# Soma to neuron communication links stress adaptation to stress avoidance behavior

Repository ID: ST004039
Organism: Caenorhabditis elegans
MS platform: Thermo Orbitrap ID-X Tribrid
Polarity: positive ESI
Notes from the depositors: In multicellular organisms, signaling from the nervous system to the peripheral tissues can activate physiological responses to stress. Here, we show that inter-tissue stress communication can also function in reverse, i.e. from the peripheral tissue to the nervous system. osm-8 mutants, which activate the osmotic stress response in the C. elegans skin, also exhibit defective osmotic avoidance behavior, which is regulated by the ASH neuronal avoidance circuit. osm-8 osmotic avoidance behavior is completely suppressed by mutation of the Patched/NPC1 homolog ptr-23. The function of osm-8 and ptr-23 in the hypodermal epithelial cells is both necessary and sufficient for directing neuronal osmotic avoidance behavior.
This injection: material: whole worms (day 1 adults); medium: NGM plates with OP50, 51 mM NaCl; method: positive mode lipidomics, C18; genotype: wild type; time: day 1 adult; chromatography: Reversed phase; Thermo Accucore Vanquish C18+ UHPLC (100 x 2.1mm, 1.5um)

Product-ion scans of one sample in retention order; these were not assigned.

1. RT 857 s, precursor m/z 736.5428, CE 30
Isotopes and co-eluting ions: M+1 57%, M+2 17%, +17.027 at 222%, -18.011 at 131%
    551.327(100)
    495.262(99)
    185.129(89)
    607.386(84)
    663.454(58)
    402.147(45)
    109.870(43)

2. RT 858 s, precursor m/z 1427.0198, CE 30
    184.076(100)
    190.485(94)
    398.663(90)
    247.499(90)

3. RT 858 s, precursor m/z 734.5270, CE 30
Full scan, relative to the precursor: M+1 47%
    565.519(100)
    184.074(19)
    440.530(18)
    170.058(17)
    239.235(15)
    591.328(15)
    474.697(15)
    211.087(13)

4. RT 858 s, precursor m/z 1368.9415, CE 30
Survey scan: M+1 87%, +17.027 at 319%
    607.393(100)
    551.327(54)
    663.456(54)
    495.263(48)
    709.489(25)
    721.179(23)

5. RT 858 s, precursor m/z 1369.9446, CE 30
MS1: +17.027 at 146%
    607.390(100)
    663.454(96)
    551.329(90)
    495.264(57)
    608.394(7)
    708.516(6)
    552.336(5)
    944.343(5)

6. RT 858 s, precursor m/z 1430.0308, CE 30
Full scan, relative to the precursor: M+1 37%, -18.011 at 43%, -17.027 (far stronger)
    196.175(100)
    818.730(93)
    536.171(92)
    271.977(86)
    525.495(85)

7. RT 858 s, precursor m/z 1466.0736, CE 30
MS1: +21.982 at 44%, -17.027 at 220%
    184.074(100)
    1361.635(35)
    1430.831(31)

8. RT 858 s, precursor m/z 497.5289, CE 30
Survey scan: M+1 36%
    97.101(100)
    111.117(88)
    83.086(83)
    183.908(58)
    69.070(57)
    348.267(41)
    64.911(40)
    93.870(38)

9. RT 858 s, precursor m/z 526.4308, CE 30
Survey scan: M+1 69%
    133.086(100)
    89.059(81)
    327.201(28)
    153.814(16)

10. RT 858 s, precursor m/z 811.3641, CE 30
    184.073(100)
    641.556(8)
    185.077(7)
    542.652(5)
    170.058(5)

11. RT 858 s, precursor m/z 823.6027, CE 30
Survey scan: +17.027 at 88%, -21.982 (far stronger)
    184.073(100)
    146.982(34)
    640.536(23)
    764.525(12)
    86.096(11)
    823.604(8)
    618.555(8)

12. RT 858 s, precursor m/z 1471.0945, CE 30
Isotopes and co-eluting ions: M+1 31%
    611.541(100)
    577.519(92)
    578.525(83)
    612.543(72)
    184.073(36)
    1339.287(32)
    226.910(30)
    345.897(27)
    961.944(27)

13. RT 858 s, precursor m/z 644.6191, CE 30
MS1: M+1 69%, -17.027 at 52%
    89.060(100)
    133.086(83)
    113.060(72)
    111.117(51)
    83.086(42)
    297.730(38)
    97.101(38)
    85.102(36)

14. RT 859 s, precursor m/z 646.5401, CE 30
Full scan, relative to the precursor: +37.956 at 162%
    612.843(100)
    206.910(87)
    82.012(86)
    453.217(86)
    273.113(85)
    193.901(85)
    227.133(85)
    127.112(84)
    132.090(81)
    89.060(80)
    589.992(80)
    279.814(79)
    508.596(77)
    280.792(76)

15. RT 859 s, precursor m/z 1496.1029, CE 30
    184.073(100)
    603.536(35)
    611.542(26)
    185.077(22)
    893.238(12)
    395.691(11)
    904.142(10)
    222.828(10)
    218.070(9)
    222.056(9)

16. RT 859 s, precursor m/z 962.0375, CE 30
    269.833(100)
    145.129(93)
    122.611(91)

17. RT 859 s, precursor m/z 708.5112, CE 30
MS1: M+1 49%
    551.328(100)
    495.266(94)
    607.391(81)
    663.453(37)
    439.203(15)
    552.332(8)
    608.393(7)
    496.269(7)

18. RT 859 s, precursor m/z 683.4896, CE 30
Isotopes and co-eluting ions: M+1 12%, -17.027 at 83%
    497.271(100)
    610.401(95)
    554.337(84)
    553.333(72)
    498.275(62)
    496.269(60)

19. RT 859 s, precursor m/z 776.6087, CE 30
    184.073(100)
    185.077(12)

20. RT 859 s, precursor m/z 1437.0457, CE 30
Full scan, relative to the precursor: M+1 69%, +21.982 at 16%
    577.518(100)
    184.073(75)
    578.523(55)
    796.586(37)
    613.519(31)
    737.509(27)
    591.536(12)
    295.860(9)
    359.663(9)

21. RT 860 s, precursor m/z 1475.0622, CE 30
    184.073(100)
    696.315(74)
    757.157(74)
    756.976(71)
    853.509(69)

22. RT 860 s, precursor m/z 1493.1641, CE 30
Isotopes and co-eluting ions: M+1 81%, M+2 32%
    184.073(100)
    775.619(5)

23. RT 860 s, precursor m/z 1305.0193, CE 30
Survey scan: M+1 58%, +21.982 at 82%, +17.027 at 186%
    551.329(100)
    495.266(99)
    607.391(81)
    663.567(70)
    552.332(65)
    608.397(62)
    496.269(56)
    664.576(45)
    664.453(25)
    663.448(24)
    439.203(17)
    1127.482(7)
    177.994(6)
    944.978(6)

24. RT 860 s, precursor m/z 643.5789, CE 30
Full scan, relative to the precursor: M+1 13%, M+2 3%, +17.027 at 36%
    470.758(100)
    439.924(95)
    173.175(89)
    195.211(84)
    94.057(81)
    261.729(80)

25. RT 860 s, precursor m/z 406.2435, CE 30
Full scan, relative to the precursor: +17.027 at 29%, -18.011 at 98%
    188.078(100)
    63.355(98)
    399.163(97)
    66.647(88)

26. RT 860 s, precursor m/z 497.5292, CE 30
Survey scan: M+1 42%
    97.101(100)
    290.126(96)
    57.070(91)
    154.816(86)
    57.036(85)

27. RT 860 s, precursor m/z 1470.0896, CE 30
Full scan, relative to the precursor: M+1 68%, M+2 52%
    577.517(100)
    611.537(82)
    291.730(17)
    180.178(16)

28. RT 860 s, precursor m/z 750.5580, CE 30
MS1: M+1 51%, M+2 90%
    88.112(100)
    184.073(14)

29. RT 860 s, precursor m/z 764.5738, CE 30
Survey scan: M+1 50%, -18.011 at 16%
    102.128(100)

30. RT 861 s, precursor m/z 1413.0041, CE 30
    184.074(100)
    1083.119(56)
    624.604(47)
    198.061(43)
    146.913(39)

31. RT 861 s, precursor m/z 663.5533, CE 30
    495.266(100)
    551.328(56)
    439.203(26)
    607.391(21)
    663.559(20)
    496.269(13)
    552.331(9)

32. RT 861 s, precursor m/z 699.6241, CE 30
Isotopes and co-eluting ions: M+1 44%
    372.531(100)
    440.341(97)
    94.151(92)
    666.430(90)
    228.106(89)
    82.311(88)
    196.749(83)
    78.455(79)

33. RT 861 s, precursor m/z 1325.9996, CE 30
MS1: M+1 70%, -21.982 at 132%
    685.434(100)
    663.557(51)
    495.265(7)
    551.330(7)
    686.441(6)
    664.559(5)
    607.397(5)

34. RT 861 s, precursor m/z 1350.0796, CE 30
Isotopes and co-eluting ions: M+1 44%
    862.680(100)
    510.291(98)
    687.446(93)
    226.744(86)

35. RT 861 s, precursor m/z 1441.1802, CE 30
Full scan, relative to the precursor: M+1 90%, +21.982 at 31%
    184.073(100)
    800.621(14)
    740.549(10)
    316.169(8)

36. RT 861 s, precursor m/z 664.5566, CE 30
    496.269(100)
    552.331(64)
    664.560(43)
    495.265(43)
    608.394(28)
    440.206(21)
    551.328(15)
    439.203(14)
    497.273(5)
    607.393(4)

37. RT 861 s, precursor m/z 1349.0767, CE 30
    685.435(100)
    686.440(95)
    702.478(34)

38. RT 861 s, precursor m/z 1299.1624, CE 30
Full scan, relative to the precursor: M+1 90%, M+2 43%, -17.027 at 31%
    173.081(100)
    216.314(5)

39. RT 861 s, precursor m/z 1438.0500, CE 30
    738.531(100)
    797.605(88)
    578.524(81)
    614.545(77)
    613.520(57)
    577.520(52)
    796.582(51)
    737.510(45)
    579.529(26)
    184.074(25)
    474.769(16)
    1112.927(14)
    1373.548(13)

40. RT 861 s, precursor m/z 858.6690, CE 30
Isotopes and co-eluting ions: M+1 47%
    184.073(100)
    675.531(24)
    146.982(14)
    799.526(7)
    603.531(5)

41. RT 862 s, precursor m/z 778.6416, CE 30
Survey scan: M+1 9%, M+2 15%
    184.073(100)
    185.077(37)
    186.077(23)

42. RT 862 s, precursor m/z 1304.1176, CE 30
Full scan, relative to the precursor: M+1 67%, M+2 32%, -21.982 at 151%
    663.558(100)
    551.330(20)
    495.266(19)
    607.393(17)
    664.565(13)

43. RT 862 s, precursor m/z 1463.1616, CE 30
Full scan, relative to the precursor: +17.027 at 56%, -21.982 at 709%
    822.602(100)
    823.606(94)
    640.539(83)
    184.074(75)
    764.536(67)
    639.536(67)
    763.527(59)
    618.552(47)
    577.519(36)
    603.534(34)
    604.539(31)
    312.134(28)
    1391.746(27)
    739.250(27)

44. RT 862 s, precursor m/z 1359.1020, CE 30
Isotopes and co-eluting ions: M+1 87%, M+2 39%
    577.519(100)
    578.525(8)
    211.232(5)
    142.926(4)

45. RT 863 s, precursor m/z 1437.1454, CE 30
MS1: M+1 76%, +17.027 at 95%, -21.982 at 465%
    578.520(100)
    577.517(96)
    796.577(79)
    737.510(67)
    613.516(45)
    591.536(26)
    738.538(20)
    580.040(16)
    184.073(16)
    828.855(13)
    909.317(13)
    1031.098(12)
    652.966(11)
    171.041(11)

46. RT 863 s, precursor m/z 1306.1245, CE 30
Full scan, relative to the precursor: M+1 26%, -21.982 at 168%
    664.558(100)
    665.569(52)
    663.557(49)
    552.335(21)
    496.271(16)
    551.328(12)
    609.399(9)
    608.393(8)
    495.263(8)
    191.114(8)
    401.135(7)
    510.072(7)
    188.032(7)
    189.062(7)

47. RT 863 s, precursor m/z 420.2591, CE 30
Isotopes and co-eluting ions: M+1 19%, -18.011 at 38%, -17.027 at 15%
    145.471(100)
    55.358(83)
    147.986(83)
    78.571(81)
    78.723(80)

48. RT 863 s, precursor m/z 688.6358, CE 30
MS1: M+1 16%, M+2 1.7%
    326.282(100)
    74.438(88)
    538.171(83)
    114.306(82)
    83.071(80)
    77.134(79)
    169.691(75)

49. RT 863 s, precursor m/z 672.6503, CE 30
    89.060(100)
    133.086(70)
    113.060(58)
    636.541(52)
    287.031(47)
    173.081(43)
    380.159(41)
    509.388(41)
    108.002(40)
    166.994(40)
    435.831(39)
    521.727(38)

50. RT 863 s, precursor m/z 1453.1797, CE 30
    184.073(100)
    632.263(48)
    860.345(45)
    628.365(45)

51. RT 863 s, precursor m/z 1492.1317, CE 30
    184.073(100)
    774.601(11)

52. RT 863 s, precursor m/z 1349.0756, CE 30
    1083.410(100)
    400.434(95)
    325.667(94)
    311.762(87)
    1137.342(84)
    566.001(82)
    321.341(70)

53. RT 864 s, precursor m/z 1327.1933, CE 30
    686.438(100)
    685.436(81)
    664.558(64)
    663.549(41)
    976.356(22)
    557.325(21)
    239.857(19)
    176.024(18)

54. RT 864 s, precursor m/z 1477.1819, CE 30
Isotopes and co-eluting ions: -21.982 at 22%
    184.074(100)
    933.869(28)
    262.698(28)
    297.095(28)
    173.471(27)

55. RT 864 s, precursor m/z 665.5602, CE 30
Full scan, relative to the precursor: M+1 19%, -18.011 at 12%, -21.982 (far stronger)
    665.564(100)
    497.273(51)
    496.271(37)
    553.335(33)
    609.399(18)
    552.333(14)
    440.205(13)
    441.210(9)
    605.544(6)
    495.266(6)
    73.951(5)
    384.144(4)
    439.196(4)
    539.782(3)

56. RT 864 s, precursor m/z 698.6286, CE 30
    406.785(100)
    97.252(96)
    107.338(95)
    326.306(93)
    452.365(92)
    177.426(91)
    107.710(90)
    106.323(86)
    246.466(81)

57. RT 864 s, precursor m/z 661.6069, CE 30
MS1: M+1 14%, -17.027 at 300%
    340.294(100)
    341.295(95)
    179.140(64)
    84.069(60)

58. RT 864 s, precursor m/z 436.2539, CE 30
    149.023(100)
    167.034(46)
    245.730(31)
    162.113(27)
    291.837(26)
    199.958(25)
    95.045(25)

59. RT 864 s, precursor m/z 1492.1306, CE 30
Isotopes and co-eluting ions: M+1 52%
    184.073(100)
    775.616(9)
    185.077(4)

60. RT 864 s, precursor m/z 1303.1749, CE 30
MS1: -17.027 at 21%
    663.558(100)
    551.330(16)
    495.262(14)
    607.396(11)
    424.931(5)
    250.029(5)

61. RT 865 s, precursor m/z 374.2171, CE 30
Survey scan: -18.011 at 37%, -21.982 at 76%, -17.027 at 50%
    247.053(100)
    344.305(96)
    108.933(94)
    51.936(85)

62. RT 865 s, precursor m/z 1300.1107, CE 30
    173.081(100)
    797.143(13)
    221.441(12)
    178.317(11)
    991.651(10)

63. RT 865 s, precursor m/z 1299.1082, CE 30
    173.081(100)
    411.158(10)
    952.274(10)
    145.027(10)
    175.171(9)
    160.025(9)
    813.913(9)
    226.049(8)

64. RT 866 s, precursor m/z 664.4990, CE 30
    496.269(100)
    552.332(68)
    495.266(58)
    608.395(31)
    551.328(21)
    440.206(20)
    439.202(17)
    604.543(7)
    607.398(7)
    383.145(5)
    497.279(5)

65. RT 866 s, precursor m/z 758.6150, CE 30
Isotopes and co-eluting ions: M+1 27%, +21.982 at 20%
    184.073(100)
    603.532(15)
    95.085(8)
    560.541(7)
    222.221(7)
    575.501(7)

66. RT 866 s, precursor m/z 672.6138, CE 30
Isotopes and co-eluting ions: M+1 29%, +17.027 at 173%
    89.060(100)
    133.086(85)
    113.060(46)
    267.253(40)

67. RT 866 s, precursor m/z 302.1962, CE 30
    176.346(100)
    57.200(88)
    202.444(87)
    65.038(84)
    156.658(82)
    77.212(82)
    94.611(81)
    99.183(78)

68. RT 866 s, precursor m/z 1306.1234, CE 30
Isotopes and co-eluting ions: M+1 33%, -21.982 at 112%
    665.551(100)
    536.360(90)
    622.991(90)
    161.083(81)

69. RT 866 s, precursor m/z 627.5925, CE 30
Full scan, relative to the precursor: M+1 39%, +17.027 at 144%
    133.087(100)
    524.052(47)
    341.304(43)
    116.982(42)
    93.944(40)

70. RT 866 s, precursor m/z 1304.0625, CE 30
    663.560(100)
    551.330(11)
    495.267(10)
    607.395(9)
    664.562(6)

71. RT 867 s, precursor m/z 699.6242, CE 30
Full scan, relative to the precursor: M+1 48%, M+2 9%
    103.890(100)
    667.238(95)

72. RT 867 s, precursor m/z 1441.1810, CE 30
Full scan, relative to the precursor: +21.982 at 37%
    184.073(100)
    1340.641(27)
    834.469(18)

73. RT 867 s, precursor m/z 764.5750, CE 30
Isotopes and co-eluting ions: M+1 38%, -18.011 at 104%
    102.127(100)
    184.073(8)

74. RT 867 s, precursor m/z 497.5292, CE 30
    103.598(100)
    99.699(89)
    74.535(87)
    59.648(86)
    74.127(84)
    73.185(84)
    124.662(81)
    74.016(81)

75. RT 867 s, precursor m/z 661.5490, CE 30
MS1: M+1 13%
    340.294(100)
    341.296(99)
    202.170(56)
    168.900(54)
    218.814(54)
    124.878(53)
    160.154(52)

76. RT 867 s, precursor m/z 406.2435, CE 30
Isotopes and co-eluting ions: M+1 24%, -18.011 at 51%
    52.942(100)
    97.064(100)
    90.339(98)
    168.771(91)
    377.769(88)

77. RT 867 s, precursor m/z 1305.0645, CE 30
    663.562(100)
    664.550(56)
    487.162(17)

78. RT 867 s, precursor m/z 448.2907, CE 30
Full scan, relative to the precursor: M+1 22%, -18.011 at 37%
    88.112(100)
    67.123(29)
    95.656(29)
    65.275(29)
    175.642(25)
    80.136(25)
    372.681(25)
    94.333(24)

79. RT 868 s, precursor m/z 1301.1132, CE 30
    957.405(100)
    182.075(90)

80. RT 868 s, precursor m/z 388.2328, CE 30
    88.112(100)
    252.774(35)
    310.215(34)
    50.015(33)
    163.147(32)

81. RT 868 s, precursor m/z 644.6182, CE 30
    89.060(100)
    133.086(87)
    613.679(36)
    83.049(35)
    312.285(33)
    115.952(32)
    101.093(31)

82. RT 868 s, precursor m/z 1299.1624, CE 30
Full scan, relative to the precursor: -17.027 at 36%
    390.026(100)
    306.865(95)
    409.877(95)
    176.604(87)

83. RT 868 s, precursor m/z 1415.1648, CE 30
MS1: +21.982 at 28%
    184.075(100)
    706.809(78)
    552.117(71)
    173.944(65)

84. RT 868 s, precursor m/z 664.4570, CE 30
    496.269(100)
    552.332(65)
    495.266(46)
    608.393(26)
    440.206(26)
    551.329(19)
    439.201(18)
    607.395(5)
    497.271(5)
    383.141(4)

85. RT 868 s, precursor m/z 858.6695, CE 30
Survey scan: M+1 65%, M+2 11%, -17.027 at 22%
    184.073(100)
    675.533(14)
    146.982(9)
    800.614(8)
    603.533(5)
    799.523(4)

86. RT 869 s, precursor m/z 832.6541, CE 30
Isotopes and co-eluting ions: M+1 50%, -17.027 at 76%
    184.073(100)
    774.597(6)
    604.534(6)

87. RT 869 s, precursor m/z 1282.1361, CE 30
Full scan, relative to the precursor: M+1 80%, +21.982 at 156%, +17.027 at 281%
    242.820(100)
    562.275(88)
    148.912(87)
    635.039(83)
    166.915(71)

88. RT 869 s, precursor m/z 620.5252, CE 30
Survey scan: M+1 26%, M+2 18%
    325.274(100)
    184.074(52)
    107.136(40)
    126.858(38)
    504.201(38)
    528.021(36)
    69.926(35)

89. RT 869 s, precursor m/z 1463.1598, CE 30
    184.073(100)
    639.534(69)
    822.598(66)
    763.527(46)
    603.529(37)
    280.840(27)

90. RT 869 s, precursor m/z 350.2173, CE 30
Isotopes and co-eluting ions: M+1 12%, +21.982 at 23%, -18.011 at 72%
    65.277(100)
    63.763(94)
    107.014(91)
    99.195(83)
    124.868(82)
    94.931(81)

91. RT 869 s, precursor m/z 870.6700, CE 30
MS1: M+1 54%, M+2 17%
    184.073(100)
    812.618(4)
